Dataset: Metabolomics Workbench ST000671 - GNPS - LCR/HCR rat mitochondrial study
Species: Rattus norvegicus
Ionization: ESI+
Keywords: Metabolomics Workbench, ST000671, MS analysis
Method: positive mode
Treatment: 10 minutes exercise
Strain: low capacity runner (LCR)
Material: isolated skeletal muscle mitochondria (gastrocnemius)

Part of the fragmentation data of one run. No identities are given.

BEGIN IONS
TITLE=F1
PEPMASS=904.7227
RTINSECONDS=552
260.2223 2
359.0782 20
415.1437 25
461.3606 4
491.3692 11
507.3664 7
547.3876 2
599.5056 12
599.5325 2
627.5474 3
681.4161 8
742.6030 2
759.6210 3
759.6414 3
769.6025 2
770.6163 4
831.5188 2
887.5705 77
904.7216 100
END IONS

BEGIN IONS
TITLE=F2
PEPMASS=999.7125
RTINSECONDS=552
100.1110 1
485.3409 2
515.3602 31
574.3792 2
643.4517 3
657.4774 29
657.4940 4
687.4616 18
687.4880 25
697.4986 18
698.5231 4
703.4652 2
703.4914 6
797.5607 4
797.5837 11
939.5438 12
996.6938 5
999.7128 100
END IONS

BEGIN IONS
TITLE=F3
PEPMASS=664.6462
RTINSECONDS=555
89.0624 4
133.0865 9
165.0881 4
177.1100 6
191.0957 4
211.1339 3
221.1367 3
233.1946 9
265.1684 3
277.2180 16
309.1865 3
321.2473 8
496.2831 3
535.3013 4
535.3167 4
559.3966 3
603.4277 4
647.4355 84
664.6447 100
END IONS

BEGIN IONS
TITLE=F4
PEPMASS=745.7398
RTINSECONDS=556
88.0770 52
88.1132 100
184.0692 4
198.0889 8
446.3159 12
603.5051 3
604.5284 61
604.5460 10
END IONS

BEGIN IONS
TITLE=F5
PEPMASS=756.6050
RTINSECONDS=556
100.1139 2
184.0712 2
227.1288 1
337.2397 20
338.2448 1
365.1395 1
366.1334 2
397.3054 1
416.3090 3
696.5875 24
696.6123 3
697.4994 1
756.6094 100
END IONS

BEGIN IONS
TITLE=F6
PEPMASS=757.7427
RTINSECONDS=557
55.0560 1
83.0872 1
100.1123 23
184.0732 1
337.2387 4
338.2443 2
697.5873 8
757.7417 100
END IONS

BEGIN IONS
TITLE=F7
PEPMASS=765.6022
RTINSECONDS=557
89.1186 3
102.1285 23
103.1292 2
580.5349 76
580.5566 17
623.5170 5
624.5052 61
678.4933 3
680.6237 100
683.6252 9
END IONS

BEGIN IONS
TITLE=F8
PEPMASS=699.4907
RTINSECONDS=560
447.2528 2
579.5389 19
601.5126 27
699.4996 100
END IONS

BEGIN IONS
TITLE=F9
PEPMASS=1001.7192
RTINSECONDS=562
487.3759 4
546.3817 3
559.3988 3
574.3846 3
628.4584 3
643.4495 4
657.4719 12
658.4686 3
669.4987 6
671.5295 3
687.4776 10
697.4991 4
699.5132 3
703.4797 10
715.5320 3
743.5038 6
745.5250 3
797.5912 4
799.6039 6
845.6190 5
855.6358 4
1001.7307 100
END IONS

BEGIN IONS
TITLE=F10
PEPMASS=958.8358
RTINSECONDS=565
88.1134 5
227.1329 1
439.3269 2
453.3592 1
467.4066 2
511.4164 1
629.4753 2
631.5782 1
661.5505 2
726.5442 1
800.6297 2
821.4556 3
821.4751 2
851.5123 2
881.5746 2
898.5463 1
922.7831 1
930.0282 1
940.7313 3
941.6970 2
941.7713 2
958.8350 100
END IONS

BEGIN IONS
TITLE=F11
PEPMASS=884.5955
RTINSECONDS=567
88.0773 8
88.1128 96
89.1149 15
796.6342 16
797.6331 50
881.9073 4
884.5822 100
END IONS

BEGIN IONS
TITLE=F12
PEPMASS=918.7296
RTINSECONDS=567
419.3051 2
491.3690 4
499.3663 3
501.3932 6
573.4789 9
575.5004 2
575.5106 2
599.5063 2
601.5099 12
603.5474 9
755.6190 2
772.6611 3
773.6564 11
775.6688 9
797.6649 8
817.6133 8
833.5953 17
842.5517 3
843.5250 2
858.5311 15
883.7728 13
918.7381 100
END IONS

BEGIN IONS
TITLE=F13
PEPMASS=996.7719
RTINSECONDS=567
184.0744 3
185.0770 2
325.2452 3
341.3085 2
365.2604 2
383.2669 3
383.3242 3
393.2567 3
459.3554 2
495.3938 11
505.4136 3
553.4141 2
577.5074 2
649.5249 4
665.4777 2
695.5583 2
818.6060 2
851.6775 3
880.7148 2
913.5079 2
979.7515 4
996.7726 100
END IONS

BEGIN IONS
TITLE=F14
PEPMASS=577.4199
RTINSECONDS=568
109.1024 1
133.0856 1
161.1283 2
175.1461 1
177.1157 1
181.0927 2
197.0785 13
223.0879 1
277.2155 4
278.2213 3
347.2234 1
448.2420 2
448.2659 2
559.3908 2
560.3819 17
560.4211 1
577.4153 100
END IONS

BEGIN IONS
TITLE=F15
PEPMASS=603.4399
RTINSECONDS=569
123.1176 1
137.0518 1
161.0656 2
197.0807 18
211.1012 2
585.4449 8
603.4373 100
END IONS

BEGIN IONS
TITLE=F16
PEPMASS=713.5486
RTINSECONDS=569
135.1163 1
163.1457 1
175.1506 2
197.0816 16
237.1158 4
255.2130 2
257.2463 1
440.3642 3
468.4225 2
563.4128 5
631.4553 1
663.5064 1
681.5049 2
681.5223 6
713.5495 100
END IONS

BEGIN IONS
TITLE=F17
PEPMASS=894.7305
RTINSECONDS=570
83.0870 1
100.1129 12
834.5858 1
891.8662 1
894.7320 100
END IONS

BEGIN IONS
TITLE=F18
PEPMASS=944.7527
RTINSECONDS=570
447.3467 2
463.3800 2
491.3729 32
501.3939 11
503.4088 4
507.3652 3
531.4022 3
599.5026 30
658.5142 2
675.5397 3
742.6139 5
744.6114 3
759.6378 13
770.6149 2
771.6124 4
781.6299 12
782.6466 2
787.6308 7
788.6393 14
798.6600 3
799.6677 16
944.7531 100
END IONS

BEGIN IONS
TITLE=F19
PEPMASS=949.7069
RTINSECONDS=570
485.3530 3
513.3467 4
569.3889 3
621.4837 5
653.4831 3
680.4955 8
693.5112 2
707.5269 2
749.5735 6
764.5947 32
792.5820 12
793.5948 100
803.6177 10
804.6246 21
805.6312 7
809.5936 4
837.5789 5
849.6208 27
903.7012 20
949.7049 66
END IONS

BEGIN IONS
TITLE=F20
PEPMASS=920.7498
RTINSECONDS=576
262.2292 2
439.3798 2
467.3730 9
477.3932 5
479.4095 4
491.3712 10
501.3937 7
507.3705 2
507.4038 4
547.3995 3
574.4980 2
575.5024 23
591.4990 3
651.5468 2
735.6356 4
757.6326 7
763.6248 2
764.6360 5
774.6592 3
775.6686 13
786.6598 2
920.7531 100
END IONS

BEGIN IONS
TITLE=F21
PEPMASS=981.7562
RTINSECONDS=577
281.0499 2
291.2336 5
292.2329 2
355.0712 2
429.0893 3
430.0862 2
655.4947 5
656.4979 8
964.7272 100
981.7553 26
END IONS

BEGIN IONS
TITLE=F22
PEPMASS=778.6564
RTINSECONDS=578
164.9850 2
193.0131 5
221.0484 19
237.0413 3
383.3733 3
385.2659 3
386.2764 4
387.2872 11
392.2858 2
461.2754 3
473.3285 25
481.4102 3
489.3168 3
491.3544 5
637.5054 2
637.5615 4
713.5618 4
725.6016 13
743.6238 83
761.6045 18
761.6298 3
778.6597 100
END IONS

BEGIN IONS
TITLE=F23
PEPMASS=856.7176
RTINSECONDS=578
467.3809 31
509.4607 6
537.4818 6
673.5266 14
711.6403 10
761.4775 5
761.5051 30
773.5270 16
773.5456 8
791.5574 10
856.7169 100
END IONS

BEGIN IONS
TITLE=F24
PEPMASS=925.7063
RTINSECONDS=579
461.3599 3
569.3867 2
575.5041 4
597.4737 4
656.4963 9
669.5152 2
684.5196 2
725.5690 6
740.5710 4
740.5955 11
767.1342 2
768.5875 5
769.5905 81
779.6148 25
780.6224 53
781.6305 26
785.5974 4
813.5719 4
825.6225 83
851.7176 2
879.7048 47
925.7119 100
END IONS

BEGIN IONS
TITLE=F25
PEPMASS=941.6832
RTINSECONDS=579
672.4594 7
741.5467 6
756.5738 20
758.5654 2
784.5376 2
785.5656 16
785.6161 2
795.5643 2
795.5873 4
795.6238 2
796.5974 50
797.6071 10
829.5621 4
841.5835 18
841.6177 5
881.5418 7
895.6740 22
895.6982 5
941.6823 100
END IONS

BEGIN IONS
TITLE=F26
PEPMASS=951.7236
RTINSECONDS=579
485.3586 3
623.5002 3
680.4987 6
682.5099 10
695.5285 4
751.5851 4
763.5869 3
764.5941 11
766.6079 18
792.5853 4
793.5960 11
794.5977 4
795.6099 70
805.6287 9
806.6404 28
807.6462 6
809.5814 5
811.6119 3
835.6404 4
851.6327 41
905.7266 22
951.7209 100
END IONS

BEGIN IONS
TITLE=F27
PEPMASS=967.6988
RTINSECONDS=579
503.3483 2
696.4842 4
698.5157 3
709.4732 2
767.5503 4
780.5442 5
780.5665 13
781.5686 2
782.5721 6
782.5911 6
809.5889 2
810.5895 5
811.5840 14
821.6028 1
822.6168 16
856.5837 2
867.6108 5
867.6569 2
921.6777 1
921.6901 4
965.6763 1
967.7002 100
END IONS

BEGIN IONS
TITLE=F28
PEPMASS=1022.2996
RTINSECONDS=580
59.0621 8
60.0648 2
593.4171 4
723.5557 9
1022.2999 100
END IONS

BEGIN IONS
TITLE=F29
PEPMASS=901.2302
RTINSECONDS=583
595.7544 16
596.7565 7
596.7789 15
597.7720 26
598.7720 4
598.7891 1
601.4793 4
601.5240 2
603.5014 1
606.5530 1
612.8888 27
618.5311 9
901.2252 100
END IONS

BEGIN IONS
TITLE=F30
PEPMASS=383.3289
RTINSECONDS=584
88.1131 7
133.0877 4
256.9958 2
271.1657 4
322.9419 2
322.9971 4
383.3272 100
END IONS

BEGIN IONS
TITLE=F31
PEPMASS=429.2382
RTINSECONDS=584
429.2386 47
429.2988 3
429.3281 22
429.3745 100
END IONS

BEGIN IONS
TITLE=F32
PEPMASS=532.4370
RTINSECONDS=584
89.0626 4
121.0637 6
133.0858 8
143.0146 3
165.0920 6
177.1138 6
209.1203 4
233.1877 14
233.1953 5
235.1329 5
253.1468 4
277.2158 27
315.1714 3
321.2407 6
329.2220 8
359.2105 3
403.2337 35
427.3177 2
515.3574 100
515.4170 23
END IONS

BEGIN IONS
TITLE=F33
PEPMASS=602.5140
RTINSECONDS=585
88.0766 5
88.1141 32
126.0888 3
212.1171 19
417.2584 6
515.2606 13
602.5209 100
END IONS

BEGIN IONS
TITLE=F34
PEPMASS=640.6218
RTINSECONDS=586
163.1453 1
353.3372 17
367.3554 30
381.3693 7
395.4087 1
451.4488 1
521.5223 26
521.5535 4
640.6238 100
END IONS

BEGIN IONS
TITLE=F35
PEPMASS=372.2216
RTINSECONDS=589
88.1101 2
89.0653 7
327.2042 14
355.0764 14
355.1096 100
355.1941 29
372.2180 64
END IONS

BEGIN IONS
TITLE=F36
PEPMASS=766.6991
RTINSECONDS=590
102.1269 8
155.0083 6
341.3042 7
421.2746 11
465.3876 28
467.3665 17
467.4000 28
493.3854 26
493.4180 42
495.4395 28
521.4579 29
523.4639 10
523.4828 6
549.4906 12
551.4977 19
577.5215 44
580.5569 5
605.5470 11
625.5137 29
651.5364 100
749.4996 37
764.2305 7
END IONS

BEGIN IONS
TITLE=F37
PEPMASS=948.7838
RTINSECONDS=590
465.3941 2
491.3729 5
493.3892 13
503.4093 5
505.4260 3
507.3695 3
509.3847 3
533.4188 3
601.5198 7
603.5350 12
617.5115 3
619.5298 2
679.5719 1
761.6552 2
763.6697 2
771.6152 1
772.6440 3
785.6655 3
792.6696 2
803.7007 6
814.6948 1
948.7862 100
END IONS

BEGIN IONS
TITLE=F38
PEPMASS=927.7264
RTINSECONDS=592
461.3636 3
599.5021 4
656.4954 8
658.5161 5
671.5237 3
725.5823 2
727.5869 8
739.5776 3
740.5906 12
741.6047 6
742.6100 9
769.5975 20
771.6086 59
781.6295 15
782.6382 29
783.6487 9
785.5908 9
787.6029 2
827.6348 49
853.7227 3
881.7140 36
927.7234 100
END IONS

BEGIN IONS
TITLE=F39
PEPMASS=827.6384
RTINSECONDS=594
795.6606 8
827.6376 100
END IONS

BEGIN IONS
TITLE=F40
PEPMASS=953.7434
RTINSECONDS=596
487.3745 3
615.4534 2
625.5171 5
682.5213 2
684.5296 10
697.5425 3
751.5892 2
753.6019 8
766.6072 8
768.6212 22
795.6100 10
796.6201 8
797.6245 96
807.6474 14
808.6552 28
809.6586 10
811.6035 5
841.6058 2
853.6531 46
907.7360 29
953.7415 100
END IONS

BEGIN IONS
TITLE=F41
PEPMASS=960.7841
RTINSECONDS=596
502.3947 5
502.4216 7
575.5043 18
601.5295 2
775.6691 41
804.6497 17
875.6901 18
875.7133 18
875.7336 9
902.7321 100
902.7592 6
925.7859 21
925.8310 12
943.7003 6
943.7848 3
943.8239 3
END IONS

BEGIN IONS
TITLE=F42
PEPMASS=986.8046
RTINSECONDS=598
601.5186 3
601.5392 3
621.4940 2
801.6884 3
901.7236 100
904.7567 2
END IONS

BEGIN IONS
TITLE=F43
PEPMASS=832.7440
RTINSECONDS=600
184.0726 15
533.4536 8
535.4727 24
547.4575 4
548.5363 2
559.4616 7
559.4809 5
561.4856 12
561.5071 5
573.4872 17
575.4941 8
587.5039 5
587.5247 2
589.5189 3
601.5218 13
603.5405 3
649.5100 3
772.5013 3
773.5043 13
815.7394 3
815.8580 4
832.7369 100
END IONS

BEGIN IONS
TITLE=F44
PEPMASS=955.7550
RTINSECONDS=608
100.1123 5
487.3752 2
625.5217 2
684.5312 6
686.5484 4
753.5998 4
755.6131 4
767.5988 2
768.6206 12
769.6324 5
770.6332 8
797.6243 21
799.6444 39
809.6625 11
810.6703 21
811.6791 6
813.6160 8
839.6686 2
855.6672 32
881.7761 2
909.7462 29
955.7570 100
END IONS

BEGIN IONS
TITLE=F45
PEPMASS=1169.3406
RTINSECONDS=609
59.0630 5
628.5563 3
651.5367 7
1160.7769 6
1169.3406 100
END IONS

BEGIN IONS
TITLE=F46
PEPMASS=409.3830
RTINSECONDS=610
88.1124 5
88.1217 4
149.0229 85
150.0255 28
167.0360 9
168.0401 9
279.1570 23
280.1611 12
308.1818 8
326.2084 7
391.1127 6
392.2893 100
409.3806 31
END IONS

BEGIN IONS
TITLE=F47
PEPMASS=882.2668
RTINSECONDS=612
317.2889 9
577.8074 33
578.8192 33
579.8314 22
580.8132 9
599.4971 71
600.5039 13
601.5310 11
603.5237 13
608.8544 6
609.8862 35
610.8620 6
612.8799 6
617.5115 13
863.7399 31
882.2660 100
END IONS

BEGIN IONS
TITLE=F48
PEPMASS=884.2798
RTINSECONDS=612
578.8201 7
579.8234 60
580.8304 56
600.5056 11
611.8820 30
612.9044 8
884.2713 100
END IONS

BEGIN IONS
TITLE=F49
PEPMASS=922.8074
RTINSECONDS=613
201.1673 3
267.2067 5
269.2290 3
311.2215 3
313.2504 6
313.2663 4
339.2964 6
575.4981 40
577.5175 100
601.5212 31
603.5261 24
621.4899 4
621.5163 5
623.4985 28
623.5283 8
625.5146 18
625.5458 7
649.5101 43
651.5336 10
905.7207 3
905.7582 14
905.7773 27
END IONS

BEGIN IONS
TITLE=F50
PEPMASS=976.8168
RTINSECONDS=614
165.1606 1
491.3659 11
495.4385 5
501.3888 5
502.3966 2
507.3582 1
523.4224 2
523.4339 5
630.5659 3
631.5635 21
651.5237 2
791.6815 6
813.7015 3
819.7187 2
820.7003 9
820.7484 2
830.7438 4
831.7211 4
831.7469 4
959.8091 2
976.8186 100
END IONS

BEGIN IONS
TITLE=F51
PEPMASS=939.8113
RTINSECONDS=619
59.0625 3
291.2350 1
854.7279 13
879.7335 2
881.7338 1
939.8108 100
END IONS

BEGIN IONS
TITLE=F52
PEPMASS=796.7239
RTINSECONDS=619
133.0881 5
177.1150 5
184.0778 4
221.1356 5
265.1753 3
277.2137 9
321.2379 7
495.4383 12
523.4708 100
537.4866 11
551.5051 50
579.5413 11
655.5768 4
779.4771 7
779.5176 31
END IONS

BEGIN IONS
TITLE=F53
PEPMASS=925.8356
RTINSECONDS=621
295.2396 5
313.2527 16
314.2563 10
339.2910 7
575.5027 11
576.4994 11
577.5185 62
578.5188 100
603.5374 9
604.5339 22
624.5096 8
625.5159 48
626.5203 95
628.5397 10
651.5363 39
652.5350 100
890.7618 5
907.7664 8
908.7742 100
922.8182 6
END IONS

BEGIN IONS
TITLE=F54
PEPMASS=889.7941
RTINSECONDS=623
59.0641 2
590.5256 1
601.5244 4
788.5941 4
879.7077 3
879.7352 12
889.7839 100
END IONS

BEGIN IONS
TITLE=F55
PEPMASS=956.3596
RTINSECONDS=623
59.0635 4
59.0681 1
83.0868 1
100.1134 13
575.5070 3
576.5095 3
611.5481 3
699.5597 1
953.7849 4
956.3609 100
END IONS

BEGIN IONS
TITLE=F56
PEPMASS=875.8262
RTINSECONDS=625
263.2359 3
575.5026 48
576.5059 87
577.5182 47
578.5220 86
601.5187 48
602.5223 100
840.7492 3
858.7588 17
END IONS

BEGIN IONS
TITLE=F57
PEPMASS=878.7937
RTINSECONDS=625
147.1189 1
575.5201 2
576.4955 1
576.5175 5
577.5131 12
577.5508 1
578.5212 23
579.5055 3
579.5236 11
580.5267 19
580.5532 1
581.5343 8
602.4903 3
602.5244 7
603.5103 1
603.5297 5
604.5291 7
604.5531 4
605.5070 2
605.5251 1
605.5435 6
878.7979 100
END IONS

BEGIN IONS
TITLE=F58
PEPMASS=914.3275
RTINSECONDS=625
608.8610 5
609.8654 42
610.8716 48
611.8796 34
612.8868 20
613.8914 8
614.8932 1
914.3250 100
END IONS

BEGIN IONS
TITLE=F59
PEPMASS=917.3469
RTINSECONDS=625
611.8788 13
612.8844 100
613.8916 65
614.8936 7
917.3432 89
END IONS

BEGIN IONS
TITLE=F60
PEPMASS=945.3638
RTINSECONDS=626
88.1103 9
922.3045 25
945.3719 100
END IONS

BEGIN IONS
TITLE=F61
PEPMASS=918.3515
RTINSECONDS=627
612.8849 12
613.8918 100
614.8950 16
918.3521 89
END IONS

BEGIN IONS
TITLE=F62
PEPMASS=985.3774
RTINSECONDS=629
88.1151 100
100.1142 95
101.1113 12
102.1276 43
798.6888 12
799.7083 23
827.6766 24
END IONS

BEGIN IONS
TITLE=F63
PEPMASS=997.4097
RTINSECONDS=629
83.0917 1
88.1117 2
100.1136 6
102.1361 1
369.1266 2
997.4114 100
END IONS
